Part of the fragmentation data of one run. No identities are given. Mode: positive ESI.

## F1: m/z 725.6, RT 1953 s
[666.5, 100];[725.5, 53];[542.5, 49];[667.5, 36];[184.1, 30];[543.5, 28];[147.0, 14];[104.1, 10];[226.9, 10];[430.9, 9];[521.5, 9];[544.5, 9];[131.0, 9];[368.9, 9];[293.2, 8];[307.2, 8];[359.3, 8];[364.3, 8];[544.4, 8];[227.0, 8];[668.5, 8];[173.1, 7]

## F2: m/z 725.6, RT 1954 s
[666.5, 100];[725.6, 69];[667.5, 53];[542.5, 40];[184.1, 33];[147.0, 22];[668.5, 21];[543.5, 19];[544.5, 18];[573.5, 9];[443.3, 8];[185.1, 8];[350.9, 8];[439.2, 8];[669.5, 8];[339.3, 8];[520.5, 8];[598.8, 8];[681.5, 8];[159.0, 7];[524.3, 6];[666.4, 6]

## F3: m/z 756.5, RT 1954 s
[184.1, 100];[147.0, 36];[756.5, 18];[697.5, 16];[573.5, 14];[185.1, 8];[698.5, 8];[574.5, 5];[551.5, 5];[552.5, 5];[725.5, 4];[390.3, 3];[478.3, 3];[183.9, 3];[392.3, 3];[91.3, 3];[572.5, 3];[574.5, 3];[614.7, 3]

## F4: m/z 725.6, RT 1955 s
[666.5, 100];[542.5, 64];[725.5, 35];[667.5, 31];[543.5, 29];[226.9, 17];[184.1, 16];[147.0, 12];[544.5, 11];[545.5, 10];[159.0, 9];[362.9, 9];[670.5, 9];[566.9, 8];[95.0, 8];[285.1, 8];[359.3, 8];[361.3, 7];[525.3, 7];[542.6, 7];[544.6, 7];[551.2, 7]

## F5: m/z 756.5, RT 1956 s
[184.1, 100];[147.0, 30];[697.5, 18];[756.5, 16];[573.5, 11];[185.1, 9];[361.3, 7];[574.5, 6];[698.5, 5];[500.3, 5];[227.0, 5];[362.3, 4];[614.5, 4];[699.5, 4];[135.1, 4];[551.5, 4];[478.3, 3];[726.6, 3]

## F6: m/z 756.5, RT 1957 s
[184.1, 100];[147.0, 28];[697.5, 21];[756.6, 20];[573.5, 13];[185.1, 8];[698.5, 8];[361.3, 7];[441.3, 6];[551.5, 5];[90.3, 5];[227.0, 4];[500.3, 4];[183.6, 4];[107.1, 4];[131.1, 4];[178.0, 4];[430.9, 4];[574.5, 3];[105.1, 3];[136.0, 3];[472.9, 3]

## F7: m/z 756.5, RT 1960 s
[184.1, 100];[756.5, 21];[147.0, 20];[697.5, 18];[573.5, 17];[698.5, 11];[226.9, 7];[185.1, 6];[551.5, 5];[574.5, 5];[441.2, 5];[575.5, 4];[393.3, 4];[221.2, 3];[699.5, 3]

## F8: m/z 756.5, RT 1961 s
[184.1, 100];[147.0, 38];[697.5, 28];[756.5, 22];[185.1, 13];[551.5, 12];[698.5, 12];[573.5, 12];[362.3, 9];[574.5, 8];[361.3, 7];[613.6, 6];[95.3, 5];[226.9, 4];[699.5, 4];[574.5, 4];[392.3, 4];[141.8, 4];[149.0, 4];[184.1, 4];[119.6, 4];[125.0, 4]

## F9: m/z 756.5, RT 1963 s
[184.1, 100];[147.0, 27];[756.6, 17];[697.5, 16];[573.5, 14];[698.5, 11];[361.3, 7];[551.5, 6];[185.1, 6];[574.5, 6];[125.0, 5];[437.2, 4];[183.3, 4];[183.7, 4];[363.3, 4];[695.5, 4];[362.3, 3]

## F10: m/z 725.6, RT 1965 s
[666.5, 100];[725.6, 61];[542.5, 55];[667.5, 42];[184.1, 33];[147.0, 29];[543.5, 24];[226.9, 16];[362.9, 13];[669.5, 12];[363.9, 10];[520.5, 10];[556.3, 9];[430.9, 9];[545.5, 9];[684.1, 9];[130.0, 8];[159.0, 8];[337.1, 8];[206.1, 8];[226.8, 8];[330.9, 8]

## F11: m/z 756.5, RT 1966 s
[184.1, 100];[147.0, 32];[756.5, 24];[697.5, 13];[227.0, 8];[573.5, 8];[698.5, 7];[185.1, 7];[574.5, 5];[613.6, 5];[552.5, 4];[666.5, 4];[392.3, 4];[361.3, 4];[667.5, 4];[754.5, 3];[699.5, 3];[725.6, 3];[551.5, 3];[249.3, 3]

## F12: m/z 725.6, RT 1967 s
[666.5, 100];[725.6, 75];[542.5, 63];[667.5, 55];[184.1, 38];[543.5, 38];[227.0, 14];[668.5, 12];[147.0, 12];[544.5, 10];[122.2, 10];[317.9, 9];[264.3, 9];[138.1, 9];[154.2, 9];[345.3, 9];[366.1, 9];[543.6, 9];[665.9, 9];[669.5, 9];[186.1, 8];[432.9, 8]

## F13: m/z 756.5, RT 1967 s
[184.1, 100];[147.0, 29];[756.5, 22];[697.5, 13];[698.5, 12];[185.1, 12];[573.5, 9];[125.0, 8];[574.5, 5];[575.5, 4];[361.3, 4];[155.2, 4];[155.0, 4];[227.0, 4];[169.7, 3];[220.0, 3];[551.5, 3];[389.3, 3];[478.3, 3]

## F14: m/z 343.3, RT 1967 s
[184.1, 100];[264.3, 58];[125.0, 13];[185.1, 13];[104.1, 12];[47.9, 10];[240.2, 9];[241.2, 9];[143.1, 8];[317.9, 8];[149.0, 8];[186.1, 8];[257.3, 8];[265.3, 6];[256.3, 6]

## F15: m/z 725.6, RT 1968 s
[666.5, 100];[184.1, 47];[725.6, 45];[667.5, 40];[542.5, 39];[543.5, 35];[668.5, 16];[147.0, 12];[545.5, 11];[227.0, 10];[227.2, 8];[269.0, 8];[529.4, 8];[191.1, 7];[289.3, 7];[309.1, 7];[437.2, 7];[579.9, 7];[148.0, 7];[443.2, 7];[544.5, 7];[666.7, 7]

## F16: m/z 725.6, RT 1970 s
[666.5, 100];[542.5, 62];[725.6, 41];[667.5, 28];[147.0, 23];[184.1, 23];[668.5, 20];[543.5, 19];[545.5, 8];[313.3, 7];[541.5, 7];[670.5, 7];[153.2, 7];[159.0, 6];[520.5, 6];[185.1, 6];[308.9, 6];[366.1, 6];[125.0, 5];[186.1, 5];[227.0, 5];[503.5, 5]

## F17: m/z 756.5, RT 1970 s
[184.1, 100];[147.0, 28];[756.5, 19];[697.5, 13];[573.5, 7];[574.5, 6];[185.1, 5];[551.5, 4];[698.5, 4];[725.6, 4];[203.2, 3];[496.3, 3]

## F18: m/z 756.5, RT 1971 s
[184.1, 100];[147.0, 42];[756.6, 17];[697.5, 15];[573.5, 12];[698.5, 12];[552.5, 6];[551.5, 6];[574.5, 5];[441.2, 5];[185.1, 4];[438.2, 4];[361.3, 4];[613.6, 4];[74.8, 4];[362.3, 4];[122.7, 4];[575.5, 4];[126.8, 3];[165.0, 3];[500.3, 3];[127.3, 3]

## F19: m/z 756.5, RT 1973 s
[184.1, 100];[147.0, 24];[756.6, 15];[573.5, 15];[698.5, 9];[697.5, 9];[441.2, 7];[185.1, 7];[361.3, 6];[699.5, 6];[362.3, 6];[725.6, 5];[552.5, 5];[551.5, 4];[203.2, 4];[227.0, 4];[99.0, 3];[574.5, 3];[72.2, 3]

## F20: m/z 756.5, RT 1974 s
[184.1, 100];[147.0, 46];[573.5, 18];[756.5, 18];[551.5, 10];[698.5, 10];[165.0, 9];[552.5, 8];[361.3, 7];[697.5, 7];[226.9, 6];[574.5, 6];[441.2, 5];[119.1, 4];[183.6, 4];[725.5, 4];[80.6, 4];[362.9, 3];[389.7, 3];[468.9, 3];[360.4, 3];[389.3, 3]

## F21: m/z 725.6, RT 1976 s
[666.5, 100];[725.6, 66];[542.5, 64];[184.1, 59];[667.5, 45];[227.0, 17];[668.5, 17];[543.5, 17];[147.0, 16];[544.5, 13];[186.1, 9];[361.3, 9];[333.4, 8];[136.1, 7];[151.1, 7];[294.9, 7];[104.1, 7];[629.1, 7];[60.9, 6];[666.7, 6];[185.1, 6];[441.3, 6]

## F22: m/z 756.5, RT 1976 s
[184.1, 100];[147.0, 46];[756.5, 30];[697.5, 21];[573.5, 12];[185.1, 6];[551.5, 6];[726.6, 6];[575.5, 5];[496.3, 5];[362.3, 5];[441.2, 5];[575.5, 5];[725.6, 5];[361.3, 4];[614.6, 4];[227.0, 4];[307.3, 4];[148.0, 4];[203.2, 4];[524.3, 4];[756.7, 4]

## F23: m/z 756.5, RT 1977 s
[184.1, 100];[147.0, 33];[756.5, 13];[573.5, 13];[697.5, 12];[441.2, 7];[551.5, 7];[185.1, 5];[666.5, 5];[699.5, 5];[549.5, 5];[392.3, 5];[574.5, 5];[362.9, 4];[698.5, 4];[753.5, 4];[390.3, 4];[62.2, 3];[226.9, 3];[242.9, 3];[361.3, 3];[389.3, 3]

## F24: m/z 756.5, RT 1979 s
[184.1, 100];[147.0, 24];[573.5, 17];[756.6, 16];[697.5, 13];[361.3, 11];[699.5, 5];[362.3, 4];[294.3, 4];[725.6, 4];[551.5, 4];[613.5, 4];[362.3, 4];[185.1, 3];[479.3, 3];[441.2, 3];[574.5, 3]

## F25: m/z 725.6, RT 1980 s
[666.5, 100];[725.6, 80];[542.5, 60];[543.5, 44];[667.5, 37];[668.5, 23];[184.1, 21];[147.0, 13];[226.9, 11];[437.2, 11];[185.1, 9];[126.0, 8];[135.2, 7];[390.3, 7];[138.0, 7];[377.2, 7];[472.8, 7];[520.5, 7];[697.5, 7];[242.9, 6];[266.3, 6];[362.9, 6]

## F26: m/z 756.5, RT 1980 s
[184.1, 100];[147.0, 31];[756.5, 24];[697.5, 18];[698.5, 12];[551.5, 12];[185.1, 9];[573.5, 9];[574.5, 7];[361.3, 6];[226.9, 5];[754.5, 5];[753.5, 5];[552.5, 4];[137.5, 4];[369.2, 4];[699.5, 4];[725.6, 4];[149.6, 3];[80.5, 3];[97.1, 3];[390.3, 3]

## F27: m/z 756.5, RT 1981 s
[184.1, 100];[147.0, 50];[756.5, 25];[697.5, 18];[573.5, 11];[698.5, 9];[551.5, 9];[478.3, 6];[361.3, 6];[666.5, 4];[574.5, 4];[699.5, 4];[109.9, 3];[185.1, 3];[392.3, 3];[363.3, 3];[613.5, 3];[121.1, 3];[177.1, 3];[661.4, 3];[101.1, 3];[111.1, 3]

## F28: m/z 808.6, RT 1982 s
[184.1, 100];[625.5, 13];[147.0, 11];[227.0, 11];[726.5, 11];[808.6, 11];[523.3, 10];[525.2, 10];[793.6, 10];[95.1, 9];[756.5, 9];[183.2, 8];[347.4, 8];[398.9, 8];[522.3, 8];[551.5, 8];[742.5, 8];[101.7, 8];[185.1, 8];[262.9, 8];[521.2, 8];[725.6, 8]

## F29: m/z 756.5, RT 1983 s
[184.1, 100];[147.0, 35];[756.5, 23];[573.5, 17];[697.5, 16];[666.5, 7];[362.3, 7];[125.0, 7];[725.5, 6];[551.5, 6];[185.1, 5];[361.3, 5];[698.5, 5];[575.5, 5];[500.3, 4];[613.6, 4];[699.5, 4];[726.6, 4];[95.1, 4];[389.3, 4];[574.5, 4];[119.1, 3]

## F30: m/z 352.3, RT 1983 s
[184.1, 100];[264.3, 63];[265.3, 10];[125.0, 9];[109.1, 5];[256.3, 5];[295.3, 4];[179.2, 4];[185.1, 4];[236.2, 4];[138.7, 4]

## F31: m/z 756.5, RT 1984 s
[184.1, 100];[147.0, 32];[756.6, 14];[697.5, 13];[573.5, 12];[698.5, 10];[185.1, 7];[551.5, 6];[552.5, 6];[574.5, 6];[725.5, 5];[542.5, 5];[226.9, 5];[666.5, 4];[699.5, 4];[575.5, 3];[699.5, 3]

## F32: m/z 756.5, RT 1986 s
[184.1, 100];[147.0, 32];[756.5, 29];[697.5, 18];[573.5, 16];[551.5, 9];[698.5, 8];[185.1, 7];[159.0, 5];[574.5, 5];[362.3, 5];[121.3, 4];[307.3, 4];[500.3, 4];[148.0, 4];[416.9, 4];[441.2, 3];[288.9, 3];[385.2, 3];[70.9, 3]

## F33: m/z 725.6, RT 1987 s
[666.5, 100];[542.5, 61];[725.6, 31];[147.0, 28];[667.5, 25];[184.1, 25];[668.5, 22];[543.5, 17];[669.5, 11];[520.5, 9];[185.1, 8];[227.0, 7];[48.0, 5];[206.1, 5];[362.9, 5];[697.5, 5];[104.1, 5];[581.6, 5];[204.1, 4];[312.9, 4];[317.9, 4];[540.5, 4]

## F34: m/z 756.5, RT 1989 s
[184.1, 100];[147.0, 26];[756.5, 22];[697.5, 19];[573.5, 15];[361.3, 9];[698.5, 8];[500.3, 7];[551.5, 5];[478.3, 5];[574.5, 5];[666.5, 4];[552.5, 4];[165.0, 3];[754.5, 3];[52.0, 3];[135.5, 3];[392.3, 3]

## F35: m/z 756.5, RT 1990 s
[184.1, 100];[147.0, 30];[756.5, 22];[697.5, 16];[573.5, 15];[574.5, 7];[227.0, 6];[699.5, 5];[185.1, 5];[698.5, 4];[552.5, 4];[551.5, 4];[125.0, 4];[575.5, 3]

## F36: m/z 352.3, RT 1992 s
[184.1, 100];[264.3, 49];[265.3, 18];[185.1, 7];[125.0, 6];[256.3, 5];[313.3, 5];[113.1, 5];[279.2, 3]

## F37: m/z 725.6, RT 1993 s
[542.5, 100];[666.5, 94];[725.6, 59];[667.5, 36];[147.0, 35];[184.1, 24];[543.5, 20];[669.5, 11];[226.9, 9];[668.7, 9];[668.5, 8];[107.1, 8];[116.1, 8];[186.1, 8];[666.6, 8];[137.1, 7];[544.5, 7];[573.5, 7];[82.6, 7];[545.5, 7];[316.2, 7];[317.9, 7]

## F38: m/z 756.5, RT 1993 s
[184.1, 100];[147.0, 25];[573.5, 13];[697.5, 12];[756.5, 11];[698.5, 7];[574.5, 7];[551.5, 5];[226.9, 5];[185.1, 4];[699.5, 4];[552.5, 3]

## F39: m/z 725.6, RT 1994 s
[666.5, 100];[542.5, 67];[725.5, 59];[667.5, 48];[184.1, 25];[542.6, 21];[147.0, 19];[543.5, 15];[544.5, 15];[668.5, 14];[362.9, 9];[84.9, 9];[217.1, 8];[502.5, 8];[622.5, 8];[305.9, 7];[186.1, 6];[243.9, 6];[478.3, 6];[686.4, 6];[58.5, 6];[97.1, 6]

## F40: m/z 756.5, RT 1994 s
[184.1, 100];[147.0, 32];[573.5, 18];[697.5, 13];[756.5, 12];[227.0, 7];[698.5, 7];[698.5, 7];[125.0, 5];[185.1, 5];[551.5, 5];[362.3, 4];[574.5, 3];[613.6, 3];[361.3, 3];[116.7, 3];[133.1, 3];[498.9, 3];[51.0, 3]

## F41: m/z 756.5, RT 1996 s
[184.1, 100];[147.0, 33];[756.6, 17];[697.5, 15];[573.5, 11];[185.1, 9];[125.0, 8];[165.0, 8];[361.3, 8];[666.5, 8];[226.9, 7];[698.5, 7];[574.5, 6];[551.5, 5];[441.2, 4];[552.5, 4];[419.3, 4];[49.4, 4];[233.2, 3];[575.5, 3];[280.2, 3];[613.5, 3]

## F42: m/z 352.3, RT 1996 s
[184.1, 100];[264.3, 56];[265.3, 12];[256.3, 8];[125.0, 8];[185.1, 6];[166.1, 6];[196.1, 6];[313.3, 5];[184.0, 4];[187.0, 4];[161.1, 3];[184.3, 3]

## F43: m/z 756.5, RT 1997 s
[184.1, 100];[147.0, 35];[756.5, 19];[697.5, 16];[573.5, 11];[698.5, 7];[361.3, 6];[185.1, 6];[725.6, 5];[551.5, 4];[666.5, 4];[226.9, 4];[699.5, 4];[117.0, 4];[69.8, 4];[143.1, 4];[183.7, 4];[362.3, 4];[543.5, 4];[126.8, 3];[183.6, 3];[574.5, 3]

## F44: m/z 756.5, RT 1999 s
[184.1, 100];[147.0, 30];[573.5, 22];[697.5, 19];[756.5, 16];[574.5, 7];[362.3, 6];[698.5, 6];[551.5, 6];[185.1, 4];[726.5, 4];[699.5, 4];[725.6, 4];[479.3, 4];[199.2, 3];[415.2, 3];[113.1, 3];[604.5, 3]

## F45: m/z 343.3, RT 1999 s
[184.1, 100];[264.3, 57];[240.2, 11];[256.3, 11];[265.3, 10];[303.1, 9];[109.1, 8];[125.0, 7];[102.1, 6];[130.0, 6];[233.0, 6];[341.4, 6];[121.1, 6];[180.2, 6];[185.1, 4]

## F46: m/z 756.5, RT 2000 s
[184.1, 100];[147.0, 32];[697.5, 17];[573.5, 15];[756.5, 15];[185.1, 8];[574.5, 6];[613.6, 5];[698.5, 5];[552.5, 5];[725.6, 5];[125.0, 4];[551.5, 4];[500.3, 3]

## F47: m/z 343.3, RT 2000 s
[184.1, 100];[264.3, 67];[256.3, 18];[125.0, 13];[296.3, 10];[341.4, 9];[163.1, 9];[265.3, 9];[186.1, 7];[79.1, 7];[121.1, 7];[241.2, 7];[264.3, 7];[166.1, 6];[240.2, 6];[341.3, 6];[185.1, 5]

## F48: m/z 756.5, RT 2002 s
[184.1, 100];[147.0, 39];[756.5, 28];[697.5, 17];[573.5, 15];[361.3, 12];[362.3, 9];[551.5, 9];[698.5, 7];[185.1, 6];[362.9, 6];[552.5, 5];[227.0, 5];[500.3, 5];[699.5, 5];[83.0, 4];[107.1, 4];[666.5, 4];[725.6, 4];[726.6, 4];[112.5, 4];[127.1, 4]

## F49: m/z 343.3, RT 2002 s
[184.1, 100];[264.3, 45];[265.3, 24];[240.2, 13];[185.1, 11];[125.0, 8];[133.1, 8];[341.4, 8];[186.1, 7];[171.2, 7];[341.2, 7];[343.2, 7];[183.6, 6];[264.1, 6];[105.0, 5];[176.1, 5];[93.8, 5];[109.1, 5];[184.1, 5];[256.3, 5]

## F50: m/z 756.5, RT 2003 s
[184.1, 100];[147.0, 45];[697.5, 21];[756.5, 20];[574.5, 10];[573.5, 9];[542.5, 7];[551.5, 7];[185.1, 6];[698.5, 6];[361.3, 4];[362.3, 3];[399.2, 3];[441.2, 3];[573.1, 3];[552.5, 3];[575.5, 3];[159.0, 3]

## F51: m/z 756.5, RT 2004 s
[184.1, 100];[147.0, 23];[697.5, 16];[756.6, 15];[573.5, 9];[551.5, 5];[185.1, 5];[361.3, 5];[574.5, 5];[698.5, 4];[552.5, 4];[666.5, 4];[362.3, 3];[227.0, 3]

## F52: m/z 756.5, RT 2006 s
[184.1, 100];[147.0, 42];[756.5, 16];[697.5, 11];[573.5, 9];[551.5, 7];[185.1, 7];[698.5, 6];[390.3, 5];[361.3, 4];[574.5, 4];[699.5, 4];[227.0, 3];[239.2, 3];[543.5, 3]

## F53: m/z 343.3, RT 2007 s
[184.1, 100];[264.3, 69];[125.0, 15];[265.3, 12];[240.2, 10];[57.4, 9];[104.1, 8];[296.3, 8];[301.2, 8];[185.1, 8];[323.9, 8];[341.4, 7];[184.2, 7];[256.3, 7];[111.0, 7];[230.9, 7];[241.2, 7];[340.4, 7];[297.3, 6];[163.1, 4]

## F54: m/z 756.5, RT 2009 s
[184.1, 100];[147.0, 35];[756.5, 33];[573.5, 19];[697.5, 17];[551.5, 13];[575.5, 7];[698.5, 7];[362.3, 6];[574.5, 6];[699.5, 6];[666.5, 5];[184.1, 5];[227.0, 5];[185.1, 4];[543.5, 4];[726.6, 4];[201.2, 4];[746.9, 3];[161.1, 3];[71.4, 3];[126.5, 3]

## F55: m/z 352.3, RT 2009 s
[184.1, 100];[264.3, 54];[265.3, 17];[185.1, 12];[125.0, 7];[256.3, 5];[257.3, 4];[138.1, 3];[266.3, 3];[137.3, 3];[349.2, 3];[309.1, 3]

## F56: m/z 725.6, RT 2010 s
[666.5, 100];[725.6, 58];[542.5, 57];[667.5, 50];[184.1, 30];[147.0, 27];[668.5, 17];[543.5, 17];[669.5, 9];[502.5, 9];[148.0, 6];[525.4, 6];[664.6, 6];[166.1, 6];[311.0, 6];[540.5, 6];[229.0, 5];[359.2, 5];[514.9, 5];[148.1, 5];[292.2, 5];[521.5, 5]

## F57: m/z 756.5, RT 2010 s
[184.1, 100];[147.0, 45];[756.5, 27];[697.5, 22];[573.5, 15];[698.5, 12];[574.5, 10];[185.1, 8];[725.5, 7];[362.3, 6];[227.0, 6];[148.0, 5];[361.3, 5];[575.5, 5];[551.5, 4];[552.5, 4];[409.0, 4];[109.1, 3];[186.1, 3];[603.9, 3];[163.1, 3];[553.5, 3]

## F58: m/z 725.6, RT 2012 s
[666.5, 100];[542.5, 62];[725.6, 61];[667.5, 39];[184.1, 28];[147.0, 24];[543.5, 20];[520.5, 10];[544.5, 7];[668.5, 7];[669.5, 7];[583.5, 6];[47.0, 6];[123.1, 5];[159.0, 5];[208.2, 5];[137.1, 5];[148.0, 5];[216.0, 5];[671.5, 5];[677.2, 5];[185.1, 4]

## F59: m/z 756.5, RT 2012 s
[184.1, 100];[147.0, 33];[697.5, 29];[756.5, 25];[573.5, 11];[551.5, 9];[574.5, 7];[698.5, 7];[666.5, 6];[148.0, 4];[185.1, 4];[552.5, 4];[362.3, 4];[478.3, 4];[699.5, 4];[228.0, 4];[361.3, 4];[363.3, 4];[613.6, 3];[186.1, 3];[583.4, 3];[725.5, 3]

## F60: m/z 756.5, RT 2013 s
[184.1, 100];[147.0, 36];[756.6, 13];[698.5, 12];[573.5, 11];[697.5, 11];[185.1, 7];[574.5, 5];[725.6, 5];[362.3, 5];[551.5, 4];[699.5, 4];[666.5, 4];[226.9, 4];[361.3, 3]

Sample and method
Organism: Homo sapiens
MS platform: maXis
This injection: clinical group: non-CF healthy; method: maXis instrument, HPLC; material: sputum
Study: CF sputum HPLC CF v non-CF maxis
